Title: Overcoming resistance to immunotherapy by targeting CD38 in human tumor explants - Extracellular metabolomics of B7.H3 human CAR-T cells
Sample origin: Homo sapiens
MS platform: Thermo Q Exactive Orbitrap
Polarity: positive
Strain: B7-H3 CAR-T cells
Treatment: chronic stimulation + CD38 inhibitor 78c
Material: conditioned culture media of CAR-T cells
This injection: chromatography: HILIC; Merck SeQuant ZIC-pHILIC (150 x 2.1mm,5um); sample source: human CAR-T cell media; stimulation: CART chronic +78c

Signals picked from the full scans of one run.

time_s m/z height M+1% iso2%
1054 274.890 6.4e5 - -
1054 128.966 5.6e5 - -
1054 709.783 4.4e5 - -
1054 84.964 4.0e5 - -
1054 286.928 3.7e5 - -
1056 729.793 1.2e6 - -
1056 643.839 1.0e6 - -
1056 128.970 7.9e5 - -
1056 465.887 7.0e5 - -
1056 711.756 6.5e5 - -
1056 209.973 4.3e5 - -
1056 381.904 3.9e5 - -
1056 550.871 3.4e5 - -
1057 274.923 1.3e6 - -
1057 234.928 1.1e6 - -
1057 990.759 9.5e5 - -
1057 612.838 9.4e5 - -
1057 128.938 8.8e5 - -
1057 823.797 8.7e5 - -
1057 948.766 7.8e5 - -
1057 740.785 7.7e5 - -
1057 128.965 7.0e5 - -
1057 758.820 6.9e5 - -
1057 835.757 6.3e5 - -
1057 292.876 5.7e5 - -
1057 721.778 5.0e5 - -
1057 837.726 4.0e5 - -
1057 700.768 3.9e5 - -
1057 686.331 3.3e5 - -
1058 128.992 1.5e6 - -
1058 954.686 1.3e6 - -
1058 870.703 9.2e5 - -
1058 674.838 8.3e5 - -
1058 731.756 5.0e5 - -
1058 908.782 4.8e5 - -
1058 812.804 4.7e5 - -
1058 718.834 4.3e5 - -
1058 413.266 4.2e5 - -
1058 75.200 3.6e5 - -
1059 128.943 9.2e5 - -
